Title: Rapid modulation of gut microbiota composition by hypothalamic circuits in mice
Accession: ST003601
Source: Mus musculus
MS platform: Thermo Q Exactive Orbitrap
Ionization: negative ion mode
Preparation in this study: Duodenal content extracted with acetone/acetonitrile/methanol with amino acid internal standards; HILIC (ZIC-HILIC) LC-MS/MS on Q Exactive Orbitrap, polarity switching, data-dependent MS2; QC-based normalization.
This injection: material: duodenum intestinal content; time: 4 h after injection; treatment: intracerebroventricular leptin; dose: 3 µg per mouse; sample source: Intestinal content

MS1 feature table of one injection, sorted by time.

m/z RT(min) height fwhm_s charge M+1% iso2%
144.9787 26.42 4.0e4 55 - - -
162.8951 26.42 3.5e4 22 - - -
164.0477 26.42 3.0e4 22 - - -
143.0724 26.42 2.9e4 29 - - -
66.0097 26.48 1.8e5 103 - - -
117.9300 26.48 5.1e4 93 - - -
115.0161 26.48 3.3e4 35 - - -
68.9958 26.53 5.4e5 29 - - -
153.9010 26.53 3.5e4 35 - - -
142.9829 26.58 6.3e4 202 - - -
160.0415 26.58 5.5e4 321 - - -
82.9466 26.58 4.7e4 58 - - -
132.8691 26.64 6.0e5 701 - - -
315.8335 26.64 2.2e5 38 - - -
317.8306 26.64 1.6e5 13 - - -
265.8509 26.64 1.3e5 16 - - -
256.8220 26.64 8.7e4 42 - - -
282.8413 26.64 7.6e4 19 - - -
267.8477 26.64 7.4e4 35 - - -
162.0572 26.64 6.1e4 109 - - -
145.8632 26.64 5.2e4 167 - - -
219.0150 26.64 4.2e4 35 - - -
249.9423 26.64 2.7e4 22 - - -
141.8691 26.69 4.1e5 279 - - -
187.8708 26.69 9.9e4 90 - - -
181.9482 26.69 8.7e4 279 - - -
126.8823 26.69 8.5e4 183 - - -
236.9537 26.69 5.5e4 74 - - -
149.9988 26.69 4.2e4 26 - - -
144.0466 26.69 3.6e4 42 - - -
130.0885 26.69 3.4e4 87 - - -
143.8662 26.74 2.7e5 286 - - -
152.9971 26.74 3.1e4 54 - - -
197.8905 26.80 2.2e5 437 - - -
94.0121 26.80 6.6e4 26 - - -
128.8793 26.80 5.6e4 157 - - -
157.8731 26.80 4.7e4 26 - - -
188.9337 26.80 4.0e4 61 - - -
262.8535 26.80 3.7e4 35 - - -
150.9926 26.80 3.3e4 26 - - -
100.9344 26.85 5.7e4 35 - - -
68.9958 26.90 6.2e5 22 - - -
116.9299 26.90 2.5e5 173 - - -
182.9978 26.90 2.0e5 103 - - -
182.8976 26.90 7.0e4 170 - - -
248.8872 26.90 6.0e4 154 - - -
235.9266 26.90 5.1e4 29 - - -
224.0416 26.90 5.0e4 154 - - -
192.8563 26.90 4.4e4 157 - - -
153.0317 26.90 4.4e4 16 - - -
365.8323 26.90 4.0e4 26 - - -
184.8953 26.90 4.0e4 58 - - -
238.8587 26.90 3.7e4 19 - - -
265.9116 26.90 3.0e4 42 - - -
173.0829 26.90 2.6e4 22 - - -
75.0090 26.96 4.0e5 176 - - -
90.9804 26.96 3.3e5 45 - - -
91.0275 26.96 3.3e5 19 - - -
182.9817 26.96 2.6e5 93 - - -
240.9111 26.96 9.2e4 235 - - -
201.1252 26.96 6.1e4 196 - - -
185.0575 26.96 5.0e4 26 - - -
187.0985 26.96 4.4e4 90 - - -
282.9405 26.96 4.0e4 48 - - -
190.8556 26.96 3.8e4 74 - - -
188.8623 27.01 3.5e5 279 - - -
182.9809 27.01 1.5e5 77 - - -
172.8688 27.01 1.1e5 295 - - -
187.8531 27.01 9.3e4 196 - - -
326.9037 27.01 4.3e4 51 - - -
243.0623 27.01 3.4e4 42 - - -
177.0415 27.01 3.0e4 61 - - -
228.9826 27.06 1.2e5 39 - - -
172.9588 27.06 1.1e5 122 - - -
145.9509 27.06 7.7e4 157 - - -
155.0474 27.06 3.6e4 54 - - -
325.2387 27.06 3.3e4 29 - - -
208.9351 27.12 2.8e5 189 - - -
213.8841 27.12 1.8e5 231 - - -
146.9732 27.12 8.7e4 196 - - -
187.8549 27.12 6.3e4 35 - - -
186.8941 27.12 2.6e4 36 - - -
235.9539 27.17 4.6e5 173 - - -
112.9910 27.17 6.1e4 26 - - -
188.8586 27.17 3.9e4 55 - - -
160.8803 27.17 3.7e4 58 - - -
180.9007 27.22 1.9e5 266 - - -
169.0631 27.22 4.3e4 36 - - -
451.2699 27.22 3.5e4 23 - - -
183.0048 27.28 8.9e4 29 - - -
347.8611 27.28 8.4e4 116 - - -
237.9505 27.28 4.9e4 122 - - -
214.8751 27.28 4.5e4 23 - - -
486.8765 27.28 4.2e4 35 - - -
266.9248 27.28 4.1e4 103 - - -
376.8769 27.28 3.6e4 42 - - -
400.2791 27.28 3.3e4 29 - - -
90.9115 27.28 3.1e4 23 - - -
90.9808 27.33 3.3e5 32 - - -
91.0274 27.33 3.1e5 42 - - -
289.9020 27.33 2.4e5 141 - - -
163.8740 27.33 1.3e5 167 - - -
193.8549 27.33 6.0e4 160 - - -
349.8580 27.33 5.3e4 208 - - -
125.8742 27.33 5.2e4 164 - - -
182.9229 27.33 5.1e4 90 - - -
313.2385 27.33 4.9e4 170 - - -
346.0560 27.33 3.7e4 23 - - -
218.8767 27.39 2.2e5 212 - - -
186.8649 27.39 1.7e5 173 - - -
401.8989 27.39 1.2e5 112 - - -
91.9910 27.39 7.3e4 71 - - -
401.2917 27.39 4.0e4 74 - - -
365.8320 27.39 3.8e4 74 - - -
202.9298 27.39 3.7e4 64 - - -
163.9301 27.39 3.7e4 58 - - -
222.8303 27.44 1.6e5 16 - - -
224.8277 27.44 1.2e5 10 - - -
205.8403 27.44 7.6e4 115 - - -
207.8374 27.44 7.3e4 42 - - -
187.0986 27.44 3.6e4 48 - - -
220.8735 27.50 8.6e4 112 - - -
390.8540 27.50 7.3e4 100 - - -
316.9106 27.50 5.7e4 160 - - -
129.9375 27.50 4.3e4 26 - - -
182.9979 27.55 2.2e5 67 - - -
132.0314 27.55 8.0e4 131 - - -
291.8990 27.55 8.0e4 122 - - -
165.8377 27.55 6.1e4 157 - - -
68.9958 27.60 7.5e5 39 - - -
91.0165 27.60 1.1e5 132 - - -
182.9766 27.60 8.2e4 29 - - -
235.8646 27.60 6.2e4 199 - - -
139.8739 27.60 5.5e4 202 - - -
91.0221 27.60 5.3e4 29 - - -
327.0947 27.60 4.3e4 93 - - -
125.0257 27.60 2.9e4 26 - - -
194.1042 27.66 8.4e4 237 - - -
146.9738 27.66 7.5e4 48 - - -
336.8155 27.66 4.0e4 29 - - -
307.8730 27.66 3.5e4 170 - - -
237.8615 27.71 7.4e4 122 - - -
187.8735 27.71 6.2e4 64 - - -
171.0787 27.71 5.6e4 253 - - -
338.8133 27.71 3.7e4 115 - - -
195.8771 27.71 3.0e4 45 - - -
61.9864 27.76 1.0e5 32 - - -
187.8531 27.76 7.9e4 45 - - -
312.9290 27.76 4.2e4 39 - - -
94.0121 27.76 4.2e4 58 - - -
130.9935 27.76 4.1e4 32 - - -
228.9036 27.76 4.0e4 48 - - -
226.0651 27.76 3.5e4 29 - - -
316.9213 27.82 3.0e5 180 - - -
187.8708 27.82 9.5e4 77 - - -
264.8801 27.82 9.4e4 131 - - -
374.8800 27.82 9.3e4 154 - - -
232.9320 27.82 8.3e4 128 - - -
92.0107 27.82 7.9e4 68 - - -
417.8730 27.82 7.1e4 77 - - -
248.8868 27.82 5.3e4 38 - - -
194.0829 27.82 4.6e4 144 - - -
265.9117 27.82 3.7e4 67 - - -
295.2280 27.82 3.1e4 112 - - -
143.0725 27.82 2.9e4 29 - - -
68.9958 27.87 7.4e5 26 - - -
210.9322 27.87 1.2e5 147 - - -
262.8829 27.87 1.2e5 176 - - -
322.8389 27.87 6.0e4 112 - - -
448.8117 27.87 3.8e4 29 - - -
188.8586 27.87 3.6e4 51 - - -
86.0001 27.92 7.9e5 109 - - -
182.9820 27.92 2.7e5 87 - - -
157.0129 27.92 1.6e5 102 - - -
136.9110 27.92 7.4e4 167 - - -
145.8633 27.92 4.2e4 93 - - -
299.9192 27.92 3.4e4 45 - - -
293.8227 27.92 3.3e4 22 - - -
115.0162 27.92 3.2e4 51 - - -
486.8760 27.92 3.1e4 45 - - -
407.8161 27.92 2.9e4 26 - - -
157.9718 27.92 2.8e4 64 - - -
231.9438 27.98 7.2e5 212 - - -
161.8436 27.98 2.2e5 237 - - -
258.8188 27.98 6.7e4 102 - - -
100.9345 27.98 6.4e4 22 - - -
278.8572 27.98 6.3e4 154 - - -
154.9294 27.98 4.8e4 199 - - -
188.9337 27.98 4.7e4 54 - - -
336.8162 27.98 4.6e4 42 - - -
135.0519 27.98 3.6e4 45 - - -
304.2361 27.98 3.3e4 103 - - -
90.9815 28.03 3.1e5 48 - - -
219.8459 28.03 1.1e5 99 - - -
305.8761 28.03 8.7e4 125 - - -
187.9426 28.03 7.3e4 192 - - -
320.8420 28.03 6.0e4 138 - - -
153.9011 28.03 3.5e4 58 - - -
282.8410 28.03 3.2e4 67 - - -
233.9306 28.03 2.6e4 32 - - -
